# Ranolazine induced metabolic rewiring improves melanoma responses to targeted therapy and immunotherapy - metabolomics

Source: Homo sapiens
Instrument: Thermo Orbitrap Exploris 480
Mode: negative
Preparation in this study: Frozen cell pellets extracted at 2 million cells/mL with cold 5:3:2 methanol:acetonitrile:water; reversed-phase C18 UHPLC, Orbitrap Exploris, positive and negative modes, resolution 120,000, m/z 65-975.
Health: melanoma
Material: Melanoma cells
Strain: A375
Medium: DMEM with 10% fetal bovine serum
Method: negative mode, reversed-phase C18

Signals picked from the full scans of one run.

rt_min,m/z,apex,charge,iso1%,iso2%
0.01,83.025,1.8e6,-,-,-
0.03,116.929,8.5e5,-,-,-
0.10,116.929,8.3e5,-,-,-
0.11,83.025,2.2e6,-,-,-
0.12,83.025,1.9e6,-,-,-
0.18,83.025,1.9e6,-,-,-
0.24,83.025,1.9e6,-,-,-
0.25,83.025,2.0e6,-,-,-
0.28,83.025,1.9e6,-,-,-
0.39,83.025,1.9e6,-,-,-
0.40,116.929,8.2e5,-,-,-
0.40,83.025,2.0e6,-,-,-
0.48,83.025,2.1e6,-,-,-
0.48,116.929,8.3e5,-,-,-
0.52,83.025,2.1e6,-,-,-
0.53,320.062,6.0e6,1,13,2
0.53,302.052,2.6e6,1,12,2
0.53,579.027,2.0e6,1,17,5
0.53,269.436,8.2e5,-,-,-
0.54,426.022,4.5e6,-,-,-
0.54,280.450,1.7e6,-,-,-
0.54,280.949,1.5e6,2,41,-
0.54,506.993,1.3e6,-,-,-
0.55,78.959,6.6e6,-,-,-
0.55,303.083,2.0e6,-,-,-
0.55,284.911,1.1e6,-,-,-
0.56,268.937,9.7e5,-,-,-
0.56,78.959,4.8e6,-,-,-
0.57,168.991,2.0e6,-,-,-
0.57,83.025,1.6e6,-,-,-
0.57,282.953,9.9e5,-,-,-
0.57,188.056,8.9e5,-,-,-
0.57,96.970,1.7e7,-,-,-
0.57,402.995,9.1e6,1,11,3
0.57,338.989,8.4e6,1,7,4
0.57,482.961,8.1e6,-,-,-
0.57,565.048,4.9e6,1,18,-
0.57,481.977,2.4e6,-,-,-
0.57,210.029,2.3e6,1,5,-
0.57,442.017,2.0e6,1,12,-
0.57,402.011,2.0e6,-,-,-
0.57,613.140,1.1e6,1,24,-
0.57,133.014,8.3e6,-,-,-
0.57,191.020,5.9e6,-,-,-
0.57,302.534,2.9e6,2,19,-
0.57,607.078,1.4e6,-,-,-
0.58,194.946,1.2e7,-,-,-
0.58,146.046,4.0e6,-,-,-
0.58,115.004,8.3e5,-,-,-
0.58,96.970,5.7e7,-,-,-
0.58,188.056,2.1e6,-,-,-
0.59,184.986,9.5e6,1,3,2
0.59,606.074,7.2e6,-,-,-
0.59,521.983,2.3e6,-,-,-
0.59,134.895,2.0e6,-,-,-
0.59,308.005,1.0e6,-,-,-
0.59,96.970,9.4e7,-,-,-
0.59,78.959,1.5e7,-,-,-
0.59,282.963,1.7e6,-,-,-
0.59,405.982,1.6e6,-,-,-
0.59,158.925,1.0e6,-,-,-
0.60,115.004,1.9e6,-,-,-
0.60,194.946,5.7e7,-,-,-
0.60,191.020,2.5e7,-,-,-
0.60,174.041,2.1e7,-,-,-
0.61,134.943,6.5e6,-,-,-
0.61,89.024,2.2e6,-,-,-
0.61,133.014,3.1e7,1,4,-
0.61,168.991,4.3e6,-,-,-
0.61,259.022,2.4e6,-,-,-
0.61,356.999,1.3e6,-,-,-
0.61,96.970,1.6e8,-,-,-
0.61,174.041,2.9e7,1,7,1
0.61,78.959,2.3e7,-,-,-
0.61,505.988,1.3e7,-,-,-
0.61,488.877,2.2e6,-,-,-
0.61,306.077,2.0e6,1,10,-
0.61,111.009,1.8e6,-,-,-
0.61,603.966,1.7e6,1,11,-
0.61,586.854,9.5e5,-,-,-
0.61,178.940,9.2e5,-,-,-
0.61,147.030,8.6e5,-,-,-
0.62,292.923,2.6e7,-,-,-
0.62,390.900,5.4e6,-,-,-
0.62,202.079,3.4e6,1,14,-
0.62,158.925,2.2e6,-,-,-
0.62,671.943,1.1e6,-,-,-
0.62,194.946,8.8e7,1,0,2
0.62,176.936,5.8e7,-,-,-
0.62,132.946,4.4e7,-,-,-
0.62,266.968,4.2e6,-,-,-
0.62,475.989,3.2e6,-,-,-
0.62,244.023,3.1e6,-,-,-
0.62,378.013,1.7e6,-,-,-
0.62,227.401,1.2e6,-,-,-
0.62,196.895,1.1e6,-,-,-
0.62,173.009,1.0e6,-,-,-
0.62,145.014,8.3e5,-,-,-
0.63,96.970,1.9e8,1,0,1
0.63,191.020,3.9e7,1,6,1
